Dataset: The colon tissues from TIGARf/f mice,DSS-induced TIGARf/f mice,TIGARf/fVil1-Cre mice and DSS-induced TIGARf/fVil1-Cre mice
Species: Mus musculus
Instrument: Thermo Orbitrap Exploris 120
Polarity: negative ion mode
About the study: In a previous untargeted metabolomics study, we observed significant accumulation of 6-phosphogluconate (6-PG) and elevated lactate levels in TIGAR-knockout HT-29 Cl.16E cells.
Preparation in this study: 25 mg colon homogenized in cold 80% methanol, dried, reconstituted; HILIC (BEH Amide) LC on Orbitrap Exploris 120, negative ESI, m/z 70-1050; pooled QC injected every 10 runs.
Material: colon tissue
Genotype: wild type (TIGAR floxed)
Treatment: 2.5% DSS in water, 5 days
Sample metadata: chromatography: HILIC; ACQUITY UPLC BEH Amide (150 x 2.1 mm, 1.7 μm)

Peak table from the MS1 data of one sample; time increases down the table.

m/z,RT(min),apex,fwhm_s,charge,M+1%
277.9653,2.17,3.4e5,8,-,-
693.3913,2.17,2.2e5,5,1,35
432.8961,2.17,1.8e5,8,-,-
221.0819,2.18,5.1e5,5,-,-
266.9155,2.18,3.6e5,16,-,-
89.9655,2.18,3.5e5,7,-,-
81.9531,2.18,1.7e5,5,-,-
303.8825,2.18,1.3e5,5,-,-
120.9755,2.18,6.2e5,7,-,-
190.8592,2.18,3.5e5,53,-,-
177.9347,2.18,1.8e5,8,-,-
490.8839,2.18,1.4e5,3,-,-
359.9677,2.18,1.3e5,7,-,-
112.0166,2.18,1.3e5,2,-,-
240.9021,2.18,1.3e5,17,-,-
405.9062,2.19,1.2e5,5,-,-
247.8922,2.19,1.0e6,16,-,-
245.9030,2.19,4.1e5,12,-,-
197.9064,2.19,3.9e5,12,-,-
517.8739,2.19,1.3e5,7,-,-
125.8925,2.19,1.3e5,32,-,-
262.9414,2.20,1.1e6,6,-,-
195.9976,2.20,8.5e5,5,-,-
253.9853,2.20,5.6e5,4,-,-
217.8782,2.20,5.2e5,51,-,-
120.9731,2.20,2.9e5,8,-,-
199.9875,2.20,2.4e5,5,-,-
289.9313,2.20,1.9e5,10,-,-
283.9143,2.20,2.6e5,8,-,-
144.8664,2.20,2.6e5,39,-,-
280.9399,2.20,1.6e5,6,-,-
199.9019,2.20,1.6e5,13,-,-
605.3386,2.20,1.5e5,4,-,-
152.9114,2.21,1.7e5,20,-,-
228.9560,2.21,1.4e5,3,-,-
339.9854,2.21,1.3e5,3,-,-
287.9796,2.21,3.8e5,4,-,-
308.9639,2.21,3.1e5,4,-,-
219.8753,2.21,2.3e5,31,-,-
351.0116,2.21,2.0e5,4,-,-
292.9312,2.21,1.4e5,5,-,-
289.9564,2.21,1.3e5,5,-,-
193.0230,2.22,1.1e6,5,1,8
249.8919,2.22,3.3e5,8,-,-
226.9608,2.22,3.0e5,4,-,-
227.9585,2.22,2.7e5,4,-,-
253.0316,2.22,2.1e5,3,-,-
390.9664,2.22,1.5e5,4,-,-
286.9819,2.22,4.0e5,5,-,-
246.8950,2.22,3.6e5,14,-,-
374.9082,2.22,1.6e5,10,-,-
168.9787,2.22,2.2e5,4,-,-
270.9643,2.22,2.1e5,4,-,-
113.0243,2.22,1.9e5,5,-,-
309.9616,2.23,3.8e5,5,-,-
157.0870,2.23,1.6e5,5,-,-
288.9773,2.23,1.5e5,5,-,-
335.2230,2.26,1.3e5,4,-,-
353.2327,2.27,2.0e5,9,1,27
332.0590,2.27,1.4e5,4,-,-
356.1028,2.28,3.7e5,5,-,-
231.0639,2.28,2.5e5,7,-,-
304.0940,2.28,7.5e5,34,-,-
149.0608,2.29,6.4e5,8,-,-
195.9335,2.29,1.7e5,20,-,-
737.4177,2.29,1.3e5,5,-,-
129.0558,2.29,5.8e5,12,1,9
119.9470,2.29,4.8e5,3,-,-
649.3654,2.29,1.8e5,4,1,42
389.2693,2.31,1.7e5,8,-,-
247.0724,2.31,1.4e5,8,-,-
305.0974,2.31,1.3e5,34,-,-
747.5178,2.32,1.6e5,5,-,-
238.9480,2.33,2.0e5,19,-,-
184.9815,2.34,2.7e5,11,-,-
157.9707,2.36,4.7e5,11,-,-
221.0819,2.36,3.4e5,4,-,-
242.0865,2.36,3.1e5,6,-,-
593.1301,2.37,9.2e5,4,1,31
119.9470,2.37,5.1e5,7,-,-
298.0238,2.37,2.8e5,3,-,-
264.1581,2.37,1.6e5,4,-,-
693.3914,2.38,1.7e5,3,-,-
324.1793,2.38,1.6e5,6,-,-
277.0596,2.38,1.4e5,6,-,-
73.9965,2.38,1.3e5,10,-,-
222.8742,2.39,1.6e5,23,-,-
100.0040,2.39,6.8e5,13,-,-
414.2128,2.39,3.0e5,5,-,-
409.1758,2.39,1.3e5,5,-,-
333.2072,2.40,1.2e6,5,1,23
197.8522,2.40,9.3e5,32,1,9
315.1966,2.40,9.2e5,5,1,21
433.2206,2.40,8.0e5,6,1,24
233.1184,2.40,1.8e5,5,-,-
912.5762,2.40,1.6e5,12,-,-
224.8711,2.40,1.4e5,25,-,-
271.2068,2.40,1.3e5,5,-,-
436.1950,2.40,3.6e5,5,1,23
515.2244,2.40,1.5e5,6,-,-
195.8552,2.40,7.2e5,29,-,-
210.9310,2.41,2.0e5,16,-,-
239.9457,2.42,1.3e5,20,-,-
204.0000,2.43,1.8e5,38,-,-
204.0528,2.44,1.3e5,7,-,-
119.9470,2.45,4.5e5,6,-,-
455.3162,2.45,3.0e5,5,1,30
237.9503,2.45,2.9e5,19,-,-
201.8478,2.45,2.5e5,26,-,-
210.9351,2.46,1.9e5,1,-,-
184.9277,2.46,1.6e5,3,-,-
79.9572,2.46,2.4e5,2,-,-
457.3327,2.46,1.9e5,5,-,-
167.9794,2.48,1.4e5,5,-,-
251.9715,2.48,1.6e5,6,-,-
278.9905,2.49,9.6e5,5,-,-
411.0147,2.49,1.8e5,3,-,-
309.9538,2.49,1.4e5,7,-,-
291.9808,2.49,3.9e5,6,-,-
124.0073,2.49,3.0e5,3,-,-
215.9948,2.50,7.3e5,7,-,-
268.0439,2.50,3.6e5,3,-,-
265.0691,2.50,2.7e5,5,-,-
199.8499,2.50,5.3e5,30,-,-
176.8260,2.51,1.5e5,17,-,-
297.9979,2.51,3.6e5,7,-,-
276.0160,2.51,1.9e5,7,-,-
212.0235,2.52,1.6e5,7,-,-
134.8947,2.52,8.9e5,5,-,-
281.0343,2.52,2.8e5,5,-,-
303.0253,2.52,1.6e5,4,-,-
153.9816,2.53,1.1e6,7,-,-
287.0514,2.53,4.9e5,5,1,14
136.8917,2.53,2.5e5,5,-,-
139.0765,2.53,1.1e6,4,1,11
80.9652,2.53,6.6e5,7,-,-
223.0201,2.53,5.5e5,5,-,-
387.0256,2.53,4.1e5,5,-,-
463.0121,2.53,3.6e5,5,-,-
79.9574,2.53,3.6e5,5,-,-
271.9405,2.53,3.6e5,22,-,-
195.0118,2.53,1.8e5,6,-,-
481.9828,2.53,1.6e5,5,1,49
456.9948,2.53,1.6e5,8,-,-
374.9917,2.54,4.8e5,71,-,-
889.5789,2.54,3.5e5,9,-,-
124.0074,2.54,3.3e5,3,-,-
283.0286,2.54,2.5e5,10,-,-
229.9299,2.54,1.9e5,31,-,-
853.6160,2.54,1.8e5,10,-,-
276.9361,2.54,1.7e5,21,-,-
369.0539,2.54,1.7e5,3,-,-
278.9333,2.54,1.3e5,8,-,-
172.8303,2.54,9.7e5,26,-,-
305.0231,2.54,7.1e5,4,1,11
890.5903,2.54,5.9e5,8,1,51
317.9765,2.54,3.1e5,32,-,-
231.9785,2.54,2.8e5,85,-,-
392.9641,2.54,1.7e5,33,-,-
363.0369,2.54,1.6e5,4,-,-
399.9794,2.54,1.5e5,7,-,-
469.0290,2.54,1.3e5,5,-,-
892.6062,2.55,6.3e5,10,1,51
381.0088,2.55,5.5e5,6,-,-
316.9789,2.55,3.0e5,21,-,-
393.9623,2.55,2.7e5,63,-,-
398.9815,2.55,2.4e5,5,-,-
236.9775,2.55,2.4e5,93,-,-
480.9845,2.55,2.3e5,4,-,-
359.0142,2.55,1.9e5,61,-,-
974.6088,2.55,1.4e5,6,1,61
888.5760,2.55,5.9e5,10,-,-
852.6128,2.55,3.8e5,9,-,-
949.6003,2.55,1.6e5,8,-,-
320.9970,2.55,1.3e5,5,-,-
970.5788,2.55,1.2e5,7,1,66
174.8288,2.56,4.1e5,24,-,-
850.5966,2.56,2.5e5,10,-,-
950.6090,2.56,2.0e5,18,-,-
409.1096,2.56,1.4e5,11,-,-
420.2752,2.56,1.4e5,3,-,-
948.5928,2.57,2.9e5,12,-,-
100.0040,2.57,3.0e5,7,-,-
169.8777,2.57,2.4e5,48,-,-
167.8775,2.57,2.7e5,48,-,-
319.0534,2.57,1.3e5,4,-,-
847.5605,2.59,4.5e5,16,1,53
849.5762,2.59,2.7e5,18,-,-
862.5601,2.60,2.1e5,7,-,-
244.9653,2.61,6.9e5,64,-,-
946.5787,2.61,4.3e5,9,1,52
445.1137,2.61,2.6e5,4,-,-
807.5186,2.61,1.5e5,20,-,-
869.5628,2.61,3.0e5,15,-,-
214.0358,2.61,1.4e5,4,-,-
150.0231,2.62,6.7e5,4,-,-
851.5963,2.62,2.7e5,18,-,-
177.0340,2.62,1.9e5,3,-,-
842.5383,2.62,1.6e5,10,-,-
157.9707,2.62,1.5e5,9,-,-
